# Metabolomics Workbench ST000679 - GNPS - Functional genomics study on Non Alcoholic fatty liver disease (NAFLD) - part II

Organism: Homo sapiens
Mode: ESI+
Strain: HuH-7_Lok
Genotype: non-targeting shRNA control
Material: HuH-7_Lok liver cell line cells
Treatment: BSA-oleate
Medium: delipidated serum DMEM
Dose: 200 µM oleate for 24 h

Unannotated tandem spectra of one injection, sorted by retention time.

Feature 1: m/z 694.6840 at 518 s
659.589,100.00%;579.532,37.17%;395.317,32.57%;677.598,21.30%;676.665,14.59%;423.353,13.72%;381.300,13.36%;575.505,9.66%;340.293,8.92%;394.339,8.75%;617.555,8.58%;339.292,5.88%;341.294,5.23%;420.356,4.84%;314.275,4.33%;603.541,4.21%;393.334,4.03%;421.365,3.88%;589.519,3.73%;409.332,3.41%;59.063,3.40%;658.597,3.20%

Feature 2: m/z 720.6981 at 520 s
720.695,100.00%;703.617,13.65%;685.602,13.61%;59.062,5.82%;420.355,5.15%;340.292,4.81%;339.291,3.89%;421.357,3.75%;423.361,2.92%;644.635,2.67%;341.296,2.51%;579.539,2.27%;419.355,1.97%;346.323,1.17%;619.622,0.95%;662.656,0.86%;328.302,0.84%;88.114,0.83%;605.536,0.81%;313.274,0.77%;697.605,0.71%;245.189,0.69%

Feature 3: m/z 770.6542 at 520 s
629.549,100.00%;770.646,70.83%;341.304,11.89%;685.640,10.56%;423.359,10.02%;509.454,8.35%;753.628,7.81%;735.615,5.89%;753.655,4.64%;523.485,3.93%;340.291,3.80%;177.165,3.54%;425.369,3.54%;753.496,3.30%;735.657,2.79%;509.490,2.71%;497.411,2.68%;768.189,2.38%;271.237,2.12%;469.374,2.04%;481.445,1.88%;184.072,1.86%

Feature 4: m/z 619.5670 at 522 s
250.253,100.00%;601.613,83.28%;264.269,72.19%;251.255,71.71%;265.273,63.76%;589.610,17.97%;268.263,13.95%;282.279,10.94%;269.267,10.60%;238.252,9.96%;283.284,9.86%;252.269,8.98%;253.270,7.32%;617.651,5.57%;239.255,5.07%;369.391,4.17%

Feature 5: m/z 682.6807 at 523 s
647.589,100.00%;665.464,51.45%;682.682,37.71%;383.320,24.78%;665.589,17.32%;609.400,15.59%;382.342,12.23%;381.310,11.28%;340.296,11.26%;493.427,11.22%;619.618,10.66%;465.397,10.24%;395.317,9.65%;339.291,8.89%;411.343,7.68%;577.515,7.23%;341.297,6.93%;497.278,6.76%;553.337,6.45%;646.587,6.39%;637.638,6.35%;563.502,6.25%

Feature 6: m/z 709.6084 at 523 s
709.598,100.00%;618.622,13.48%;664.461,7.84%;59.062,6.91%;674.600,5.03%;636.635,4.84%;552.345,3.94%;88.115,2.79%;250.252,2.76%;664.670,2.66%;664.643,2.16%;650.628,2.14%;551.329,2.12%;692.467,2.04%;633.620,1.95%;431.231,1.88%;74.099,1.78%;692.503,1.70%;664.412,1.66%;608.411,1.59%;692.656,1.36%;651.648,1.32%

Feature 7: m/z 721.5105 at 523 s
721.508,100.00%;686.604,11.56%;704.618,6.47%;59.063,5.18%;421.360,3.10%;340.298,2.48%;341.298,1.81%;580.542,1.78%;644.623,1.66%;339.291,1.57%;422.372,1.27%;420.365,1.06%;676.650,1.00%;424.362,0.98%;719.178,0.93%;648.628,0.88%;685.620,0.80%;658.660,0.74%;448.370,0.73%;342.291,0.70%;645.621,0.68%;620.630,0.62%

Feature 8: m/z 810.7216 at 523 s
521.456,100.00%;810.713,90.98%;549.485,52.18%;775.687,28.29%;793.695,24.85%;547.475,24.73%;493.422,16.58%;519.444,16.08%;577.511,9.39%;751.524,9.39%;184.074,7.76%;523.467,6.32%;565.475,5.63%;575.501,5.60%;495.445,5.46%;576.509,4.42%;551.496,4.32%;539.458,4.13%;448.359,4.08%;625.529,3.73%;522.461,3.64%;535.476,3.03%

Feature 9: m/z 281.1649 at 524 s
151.028,100.00%;150.026,84.28%;149.023,49.32%;281.164,26.17%;207.091,22.31%;206.090,7.82%;121.029,5.08%;205.086,3.91%;122.031,3.34%;123.034,3.27%;155.078,1.56%;239.152,1.35%;239.133,1.10%;138.030,1.05%

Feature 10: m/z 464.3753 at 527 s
464.375,100.00%;74.098,74.85%;431.094,12.71%;447.119,6.47%;377.226,4.46%;88.116,3.23%;404.210,3.08%;404.264,3.08%;343.032,2.84%;102.125,2.32%;343.015,2.13%;73.053,1.96%;429.083,1.59%;57.069,1.16%

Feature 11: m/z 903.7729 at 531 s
604.537,100.00%;603.536,45.61%;59.062,9.29%;886.785,5.59%;860.623,5.16%;731.553,4.44%;762.675,4.37%;867.700,3.80%;630.568,3.53%;578.534,2.54%

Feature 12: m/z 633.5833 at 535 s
264.268,100.00%;265.272,79.19%;615.628,40.97%;282.280,17.41%;283.282,12.84%;603.626,11.09%;252.268,10.56%;253.273,7.66%;369.394,3.67%;631.621,3.61%;368.390,2.58%

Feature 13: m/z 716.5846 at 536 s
716.576,100.00%;577.517,14.25%;417.302,11.17%;443.315,8.15%;575.501,5.04%;699.604,1.79%;609.259,1.43%;698.599,1.41%;445.329,1.38%;577.551,1.24%;714.275,1.16%;415.289,0.97%;417.341,0.84%;369.347,0.84%;601.517,0.81%;415.275,0.68%;601.492,0.59%;265.252,0.59%;656.656,0.56%;699.505,0.51%

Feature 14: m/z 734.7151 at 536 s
734.708,100.00%;463.380,64.44%;547.475,61.06%;435.347,42.22%;437.361,28.45%;633.637,27.15%;491.410,25.42%;381.300,21.90%;184.073,18.61%;519.441,15.83%;657.578,15.44%;601.521,15.37%;699.617,11.56%;409.331,11.31%;717.611,10.60%;465.393,9.00%;59.062,7.49%;545.462,6.75%;353.268,6.60%;629.536,6.47%;517.422,6.38%;493.422,5.53%

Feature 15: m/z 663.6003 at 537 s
607.392,100.00%;551.329,64.07%;495.267,63.00%;645.638,16.08%;439.205,15.52%;409.384,4.89%;407.372,3.28%;327.077,3.06%;383.141,2.96%;627.621,2.43%;339.295,2.36%;646.555,1.80%;262.243,1.43%

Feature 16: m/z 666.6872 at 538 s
666.681,100.00%;631.567,53.81%;648.658,37.28%;339.294,16.94%;367.322,16.87%;649.585,10.61%;59.062,5.94%;342.305,5.26%;311.258,4.77%;341.307,4.64%;343.311,4.51%;279.283,4.15%;646.668,3.61%;648.582,2.93%;278.276,2.45%;396.388,2.42%;551.517,2.22%;296.295,2.10%;551.490,2.06%;266.292,1.99%;278.296,1.81%;293.302,1.62%

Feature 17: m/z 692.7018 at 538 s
692.701,100.00%;414.269,35.06%;413.268,24.15%;577.519,12.36%;301.140,11.46%;59.064,10.08%;657.583,9.76%;302.144,8.24%;675.597,4.50%;674.667,4.38%;391.321,3.31%;369.332,3.17%;341.307,3.01%;672.632,2.69%;675.501,2.33%;339.287,1.76%;674.634,1.70%;634.660,1.58%;369.347,1.34%;634.630,1.28%;317.284,1.27%;393.326,1.18%

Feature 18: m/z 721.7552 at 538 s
686.618,100.00%;422.371,32.25%;339.290,25.85%;340.293,22.83%;421.368,22.08%;704.628,17.42%;604.541,10.27%;450.404,4.13%;311.259,2.76%;721.755,2.54%;449.396,2.32%;88.113,2.16%;685.615,1.80%;312.261,1.67%;397.274,1.65%;448.383,1.47%;313.276,1.28%;603.533,1.23%;421.321,1.03%

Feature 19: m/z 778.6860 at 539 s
743.624,100.00%;473.330,31.57%;221.050,23.66%;495.443,18.67%;761.638,14.61%;725.612,13.71%;743.659,9.07%;760.646,8.11%;467.421,7.30%;521.459,7.25%;731.607,7.00%;761.610,6.72%;524.458,6.19%;461.293,6.06%;519.439,5.90%;493.421,5.75%;193.020,5.58%;88.113,5.46%;237.046,5.38%;761.702,4.54%;491.329,3.91%;761.680,3.89%

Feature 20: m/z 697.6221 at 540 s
697.620,100.00%;662.608,13.43%;424.355,12.71%;578.522,12.36%;398.336,12.24%;397.332,9.04%;423.353,7.99%;592.540,7.85%;410.335,4.58%;409.332,3.63%;426.370,3.27%;652.662,3.20%;425.374,3.12%;577.515,2.14%;680.604,2.08%;550.493,1.89%;564.504,1.84%;634.652,1.78%;679.669,1.61%;452.382,1.46%;438.367,1.19%;591.531,1.17%

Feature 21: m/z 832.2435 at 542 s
832.243,100.00%;355.070,23.28%;281.052,7.27%;221.084,3.78%;429.091,3.73%;503.107,3.68%;341.019,2.72%;415.036,2.47%;577.128,2.05%;267.001,1.25%;772.613,1.17%;815.217,1.05%;691.657,1.03%;400.989,0.89%;295.106,0.87%;147.065,0.80%;207.031,0.79%;489.060,0.58%;326.966,0.57%;829.586,0.57%;815.689,0.55%

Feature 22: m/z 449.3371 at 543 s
449.337,100.00%;59.063,55.91%;88.109,1.42%;375.364,0.98%;367.245,0.96%

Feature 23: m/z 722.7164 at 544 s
423.350,100.00%;603.535,44.48%;687.623,22.87%;705.615,9.85%;451.378,9.68%;59.063,4.10%;395.318,4.06%;575.504,3.67%;437.366,3.55%;245.191,2.98%;409.328,2.92%;617.545,2.63%;479.412,2.52%;265.250,2.49%;507.436,2.32%;547.472,2.26%;535.475,2.25%;704.689,2.23%;135.116,2.14%;705.495,1.94%;631.569,1.93%;477.401,1.89%

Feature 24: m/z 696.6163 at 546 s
696.614,100.00%;395.316,16.09%;397.332,15.16%;678.677,12.09%;605.551,9.28%;577.522,8.07%;661.617,7.56%;581.537,6.01%;591.531,5.33%;423.351,4.95%;661.592,4.61%;409.334,2.85%;679.612,2.19%;369.303,1.95%;678.634,1.68%;425.377,1.65%;660.660,1.52%;425.350,1.47%;694.397,1.44%;619.559,1.42%;411.342,1.40%;423.376,1.23%

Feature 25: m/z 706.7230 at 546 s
688.702,100.00%;184.071,92.31%;689.609,76.72%;565.513,66.45%;689.742,60.05%;575.492,48.76%;547.467,47.55%;424.365,46.72%;383.323,44.76%;629.524,44.62%;671.576,42.80%;671.606,32.93%;688.671,26.67%;59.061,25.66%;397.373,25.32%;272.924,25.19%;591.553,24.72%;407.314,20.51%;689.634,20.01%;688.629,20.00%;604.523,18.74%;320.331,13.64%

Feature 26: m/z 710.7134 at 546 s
493.425,100.00%;675.619,77.98%;521.457,66.94%;439.375,60.74%;465.392,56.12%;411.352,31.31%;467.412,19.63%;549.485,8.89%;423.353,8.34%;410.372,7.84%;693.607,7.82%;437.363,6.59%;340.293,6.00%;339.290,5.18%;479.406,4.98%;591.541,4.79%;341.291,4.74%;409.366,4.61%;59.063,4.44%;495.437,3.67%;507.444,3.50%;424.391,3.15%

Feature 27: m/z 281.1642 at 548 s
151.027,100.00%;150.026,78.22%;149.023,54.25%;281.164,26.17%;207.091,16.32%;206.089,7.95%;123.033,3.41%;122.032,3.03%;121.027,2.89%;205.091,2.84%;239.153,1.72%;65.041,1.11%;95.037,1.00%

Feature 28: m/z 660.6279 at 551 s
625.595,100.00%;642.656,37.92%;369.352,32.99%;278.281,32.34%;292.301,27.83%;387.363,26.59%;642.626,16.07%;643.586,11.25%;266.285,10.39%;310.310,6.40%;361.353,5.75%;280.307,5.40%;362.359,5.38%;175.155,4.27%;643.626,4.09%;630.646,4.05%;264.278,3.93%;370.361,3.88%;360.351,3.83%;457.402,3.45%;368.395,3.10%;595.372,2.95%

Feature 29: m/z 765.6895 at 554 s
680.615,100.00%;748.715,59.28%;59.062,58.72%;88.113,49.44%;664.651,32.50%;683.644,27.48%;521.451,25.36%;493.418,24.78%;763.207,23.22%;642.682,23.08%;580.528,22.78%;730.655,21.78%;102.125,21.28%;660.654,20.96%;660.677,18.00%;492.399,16.32%;624.500,14.00%;292.295,13.17%;683.617,10.99%;550.491,10.68%;522.467,9.61%;703.581,9.29%

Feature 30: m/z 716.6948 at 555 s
716.690,100.00%;59.063,15.66%;699.607,3.69%;575.513,2.77%;699.578,2.25%;714.300,0.53%;681.611,0.52%

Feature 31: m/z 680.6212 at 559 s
680.620,100.00%;663.453,42.82%;662.672,20.18%;607.389,13.99%;551.326,9.16%;495.267,8.75%;265.271,1.59%;439.207,1.53%;264.268,1.47%;644.655,1.16%;645.611,0.62%;660.675,0.59%;266.272,0.55%

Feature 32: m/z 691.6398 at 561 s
413.266,100.00%;301.141,32.67%;409.386,1.70%

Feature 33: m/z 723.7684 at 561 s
688.633,100.00%;452.419,15.14%;424.387,9.31%;451.414,8.29%;339.290,7.80%;423.384,7.71%;706.643,6.18%;340.295,5.66%;311.259,5.06%;312.262,3.67%;663.454,3.11%;687.631,1.72%

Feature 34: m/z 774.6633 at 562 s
756.720,100.00%;522.522,22.28%;264.268,12.27%;502.499,9.16%;474.467,5.78%;236.238,5.21%;505.422,5.06%;540.534,4.76%;451.380,3.60%;739.667,3.03%;507.438,2.93%;503.408,2.71%;519.438,2.17%;500.487,2.16%;757.651,1.99%;184.074,1.94%;757.682,1.77%;465.397,1.75%;475.381,1.70%;518.495,1.62%;517.426,1.50%;545.465,1.49%

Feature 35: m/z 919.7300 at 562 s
884.779,100.00%;602.521,66.54%;604.537,41.37%;601.519,33.25%;902.787,29.14%;603.531,19.35%;620.528,11.01%;630.553,8.88%;619.526,8.55%;576.506,8.01%;866.764,6.53%;605.539,5.70%;575.504,5.08%;606.539,4.58%;629.550,4.27%;618.524,4.17%;339.285,2.80%;901.797,2.44%;577.519,2.41%;59.063,2.33%;340.293,2.00%;578.511,1.62%

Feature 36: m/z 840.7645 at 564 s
551.503,100.00%;549.487,66.80%;840.761,52.05%;823.736,15.55%;805.724,9.99%;567.492,5.98%;566.489,3.57%;521.452,2.55%;313.274,2.36%;553.509,1.85%;552.503,1.78%;579.533,1.75%;577.519,1.55%;523.472,1.34%;565.485,1.02%

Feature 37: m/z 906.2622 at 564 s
906.258,100.00%;589.519,17.44%;429.087,15.31%;603.532,12.26%;871.766,11.22%;355.069,11.16%;606.516,5.13%;341.017,4.64%;575.505,3.60%;221.084,3.45%;281.050,3.25%;604.537,3.20%;605.523,3.14%;889.772,2.86%;617.546,2.68%;607.522,2.55%;870.777,2.47%;889.801,2.19%;59.063,1.98%;577.525,1.79%;889.240,1.48%;590.522,1.41%

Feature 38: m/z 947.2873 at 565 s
947.284,100.00%;59.063,2.81%;930.777,1.43%;603.528,1.00%;944.716,0.96%;911.790,0.79%;602.522,0.72%

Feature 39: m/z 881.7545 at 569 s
564.508,100.00%;846.760,70.40%;578.522,68.08%;592.537,62.96%;864.772,53.21%;563.505,42.66%;590.523,42.15%;577.522,35.25%;591.529,30.79%;576.502,29.14%;589.520,18.67%;575.504,14.27%;566.522,11.47%;604.539,9.56%;599.504,7.21%;552.505,6.36%;565.517,5.90%;582.511,5.47%;550.496,5.46%;606.546,5.44%;603.530,5.29%;581.504,4.96%

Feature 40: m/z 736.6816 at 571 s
701.643,100.00%;736.676,60.01%;437.398,14.76%;339.289,13.01%;719.653,8.11%;451.417,6.79%;325.275,5.25%;701.571,3.88%;465.425,3.31%;311.261,2.57%;431.288,1.65%;719.569,1.62%;467.417,1.48%;699.411,1.34%;179.003,1.17%;575.486,1.06%

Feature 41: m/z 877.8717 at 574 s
577.516,100.00%;578.516,48.34%;603.531,38.77%;604.534,27.54%;859.771,27.36%;605.543,17.84%;795.643,12.73%;575.503,11.12%;860.743,8.71%;576.501,7.19%;592.522,6.33%;579.502,5.32%;102.128,4.66%;549.491,4.36%;590.520,4.33%;591.523,4.17%;589.511,3.38%;88.113,2.04%;842.726,1.97%;532.440,1.84%;550.487,1.84%;562.488,1.72%

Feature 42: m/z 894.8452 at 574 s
577.518,100.00%;603.534,35.52%;859.773,32.20%;605.547,24.46%;877.785,22.16%;575.503,12.95%;604.538,6.27%;549.486,5.69%;579.528,4.29%;576.506,4.14%;595.520,3.93%;593.509,2.89%;594.513,2.47%;607.557,2.46%;578.524,2.25%;591.536,2.14%;621.541,2.14%;606.552,2.00%;592.502,1.22%;551.498,1.18%;589.518,1.16%;339.290,1.06%

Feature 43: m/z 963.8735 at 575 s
963.861,100.00%;903.652,14.39%;888.636,5.40%;685.434,2.26%;604.536,2.09%;88.112,1.79%;928.806,1.56%;630.557,1.54%;646.551,1.37%;603.532,0.93%;912.802,0.83%;629.553,0.77%;912.830,0.77%;59.063,0.61%;856.673,0.59%

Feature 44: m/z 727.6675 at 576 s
727.666,100.00%;482.430,21.51%;454.400,17.71%;510.459,15.50%;692.657,12.35%;524.475,10.84%;481.426,10.16%;453.395,9.91%;468.416,8.95%;496.444,8.78%;538.489,7.15%;509.456,5.94%;467.409,4.99%;523.475,4.59%;495.442,3.65%;440.385,1.99%;552.506,1.91%;427.408,1.89%;566.524,1.72%;439.376,1.67%;710.659,1.53%;551.513,1.25%

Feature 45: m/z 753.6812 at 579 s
753.680,100.00%;482.428,22.58%;508.445,19.27%;550.490,17.11%;480.412,14.82%;536.474,14.59%;454.398,13.75%;522.458,12.67%;481.424,12.66%;494.429,10.93%;453.396,10.11%;507.437,9.76%;479.408,8.79%;564.503,8.11%;510.460,7.33%;718.667,6.41%;578.521,6.30%;493.423,6.24%;535.472,5.46%;521.456,5.30%;468.413,5.11%;549.482,4.69%

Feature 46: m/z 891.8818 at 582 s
604.537,100.00%;592.501,97.09%;546.458,61.95%;591.496,59.56%;874.740,59.56%;603.534,47.80%;622.487,43.32%;891.877,39.95%;545.453,39.25%;578.519,39.03%;576.506,28.80%;577.516,24.09%;856.745,22.19%;618.516,22.04%;574.489,16.87%;621.487,15.48%;620.477,15.25%;575.504,14.20%;617.524,11.65%;550.488,9.58%;606.552,9.18%;602.520,8.86%

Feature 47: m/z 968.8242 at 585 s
968.820,100.00%;627.534,14.69%;669.542,13.28%;951.803,10.58%;933.790,9.08%;603.538,7.17%;591.501,4.68%;655.567,3.96%;629.544,3.46%;645.545,2.97%;623.492,2.82%;617.516,2.74%;681.582,2.51%;339.290,2.37%;622.497,2.28%;619.526,1.91%;653.554,1.85%;643.538,1.14%;651.531,0.92%;573.491,0.85%;631.568,0.77%;601.515,0.71%

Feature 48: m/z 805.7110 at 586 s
523.528,100.00%;787.774,73.09%;522.524,65.01%;541.539,46.91%;534.461,36.06%;540.536,27.83%;562.492,18.81%;506.429,18.37%;533.456,18.26%;508.445,18.18%;548.477,17.68%;520.445,13.43%;507.441,11.80%;536.474,11.29%;505.517,10.84%;284.295,9.62%;576.505,9.56%;505.425,9.28%;574.491,9.01%;788.685,8.68%;547.472,8.07%;561.488,7.64%

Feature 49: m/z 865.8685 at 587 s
578.520,100.00%;521.453,97.95%;577.514,72.85%;592.505,61.37%;88.113,54.56%;566.483,43.31%;552.500,38.37%;550.490,37.86%;565.487,37.45%;848.709,35.50%;606.545,33.04%;576.514,32.02%;595.469,28.15%;783.661,27.69%;806.778,27.20%;778.767,27.18%;797.687,24.24%;849.711,22.68%;548.478,22.35%;848.743,20.66%;605.566,19.15%;806.804,18.83%

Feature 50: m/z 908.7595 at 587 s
591.534,100.00%;605.550,55.25%;873.789,41.98%;609.538,40.97%;619.565,40.42%;891.800,39.74%;589.518,35.77%;579.529,34.93%;603.536,33.66%;608.532,29.24%;577.519,27.49%;635.553,27.44%;578.522,26.51%;607.531,22.42%;593.544,21.78%;563.509,17.78%;606.541,16.36%;634.548,15.63%;617.548,13.51%;575.500,11.06%;621.537,10.95%;592.536,9.85%

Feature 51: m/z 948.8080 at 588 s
631.566,100.00%;603.533,63.10%;913.823,52.95%;931.831,28.45%;649.568,10.49%;659.600,7.92%;605.544,7.65%;648.564,5.80%;604.535,5.70%;575.502,5.05%;632.573,3.37%;895.809,3.29%;633.566,3.16%;629.551,2.87%;657.576,2.77%;577.515,2.57%;630.555,2.36%;621.530,2.08%;658.587,1.69%;339.289,1.60%;578.528,1.60%;606.556,1.59%

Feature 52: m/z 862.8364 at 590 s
577.519,100.00%;603.535,46.73%;575.503,44.15%;88.113,41.13%;549.488,30.74%;845.744,17.44%;563.466,9.49%;563.519,7.08%;589.487,4.62%;339.290,3.78%;562.521,3.46%;313.275,3.20%;571.471,2.55%;591.502,1.96%;827.707,1.92%;545.455,1.82%;860.025,1.71%;547.471,1.57%

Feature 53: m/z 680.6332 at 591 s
663.451,100.00%;607.392,27.73%;495.267,18.81%;680.632,18.79%;551.330,18.71%;409.385,11.89%;439.204,5.11%;259.243,2.51%;203.178,1.82%;217.198,1.81%;383.141,1.72%;327.303,1.70%;257.231,1.59%;426.404,1.54%;353.330,1.48%;149.133,1.44%;663.599,1.37%;369.349,1.37%;272.267,1.25%;271.239,1.24%;161.134,1.22%;285.255,1.18%

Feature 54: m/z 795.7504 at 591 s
523.464,100.00%;524.467,75.30%;522.460,71.11%;495.432,58.68%;550.486,49.36%;496.436,43.68%;549.479,43.40%;578.514,38.85%;494.430,33.74%;551.495,33.40%;521.451,32.78%;577.510,31.82%;552.497,30.83%;548.477,19.05%;576.505,12.96%;606.546,11.38%;520.446,11.06%;778.687,10.94%;493.425,9.27%;497.447,9.23%;605.541,8.53%;580.530,8.25%

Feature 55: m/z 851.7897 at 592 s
851.778,100.00%;88.113,20.09%;564.504,8.66%;550.485,5.16%;834.698,4.78%;563.505,3.94%;592.539,3.72%;578.528,2.95%;834.666,2.64%;800.615,2.62%;577.510,2.44%;89.116,1.99%;538.497,1.87%;549.492,1.85%;816.674,1.85%;167.071,1.69%;847.655,1.63%;566.518,1.55%;102.129,1.43%;834.769,1.30%;833.683,1.17%;547.454,1.16%

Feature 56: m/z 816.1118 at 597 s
547.475,100.00%;549.487,19.34%;516.512,19.24%;493.430,9.34%;573.490,9.25%;799.667,8.32%;799.681,8.32%;250.256,6.65%;577.522,6.06%;519.441,5.89%;545.455,5.80%;575.510,5.72%;630.547,5.63%;551.497,5.26%;184.072,5.24%;545.472,4.58%;543.421,4.57%;543.437,4.57%;521.466,3.84%;631.569,3.52%;573.478,3.36%;575.481,3.03%

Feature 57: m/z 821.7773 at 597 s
549.479,100.00%;550.484,88.39%;548.474,68.73%;522.455,55.45%;576.503,52.87%;577.509,52.48%;578.513,51.42%;521.448,48.10%;523.464,46.84%;524.467,37.20%;804.703,28.85%;547.467,27.53%;575.496,26.79%;520.444,25.87%;551.493,25.85%;552.495,22.02%;604.536,12.88%;606.545,12.84%;605.542,11.27%;603.526,8.95%;574.493,7.37%;519.442,6.78%

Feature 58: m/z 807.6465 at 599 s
536.475,100.00%;508.445,74.75%;535.472,59.78%;507.441,50.58%;522.461,46.11%;548.476,40.54%;562.492,39.32%;576.507,39.00%;564.508,33.66%;550.492,28.28%;521.458,27.23%;534.461,24.48%;604.538,20.57%;547.472,20.27%;590.524,20.15%;561.488,18.14%;510.461,16.99%;575.503,16.41%;563.505,14.97%;549.490,13.86%;533.456,12.53%;790.699,11.13%

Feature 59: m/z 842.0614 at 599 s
573.488,100.00%;575.511,23.35%;519.441,21.12%;825.684,21.05%;811.680,18.44%;577.526,16.36%;233.193,15.93%;543.443,14.24%;571.472,9.10%;825.717,8.33%;545.463,7.62%;88.112,6.25%;553.503,5.97%;547.474,5.87%;603.536,5.34%;569.466,5.19%;271.250,4.78%;807.686,4.12%;547.492,3.82%;135.118,3.37%;521.451,3.31%;839.986,3.15%

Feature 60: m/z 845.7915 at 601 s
576.505,100.00%;575.502,71.39%;574.490,67.14%;546.459,56.79%;522.460,54.69%;573.487,42.85%;521.456,39.97%;545.456,39.21%;548.476,36.94%;828.716,34.13%;550.491,28.05%;547.471,22.44%;604.538,22.27%;602.522,19.54%;600.507,18.04%;549.487,15.94%;572.476,10.78%;810.705,9.18%;603.535,8.56%;311.258,8.18%;628.539,8.14%;599.504,7.49%

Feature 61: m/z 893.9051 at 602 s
549.487,100.00%;877.729,19.87%;623.504,17.74%;595.470,14.47%;621.490,13.82%;649.517,13.47%;876.774,8.16%;311.237,7.65%;578.521,6.69%;573.488,6.36%;571.471,6.12%;547.474,5.56%;605.546,5.31%;811.683,5.08%;625.518,5.07%;606.549,5.02%;858.714,5.02%;604.535,4.45%;577.518,4.23%;293.226,4.04%;594.517,3.84%;88.113,3.71%

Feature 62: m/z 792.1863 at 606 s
523.476,100.00%;521.463,96.04%;549.492,54.05%;493.430,39.40%;651.553,36.21%;547.479,29.05%;577.532,21.31%;757.694,19.53%;607.558,17.49%;549.472,16.63%;549.510,12.48%;521.491,12.15%;519.434,12.13%;239.244,10.97%;339.288,9.80%;313.283,9.42%;130.160,8.09%;519.456,6.06%;575.491,4.25%;495.434,3.95%

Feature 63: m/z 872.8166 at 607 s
573.487,100.00%;601.518,86.89%;575.503,80.72%;603.532,62.85%;855.741,45.09%;549.482,32.59%;577.517,27.99%;602.524,24.29%;548.476,23.84%;547.473,17.90%;605.542,16.70%;574.492,14.79%;572.475,14.02%;599.502,14.02%;600.506,13.46%;604.536,13.30%;550.492,12.92%;551.494,11.48%;576.505,9.39%;837.728,8.21%;339.290,8.10%;629.544,6.30%
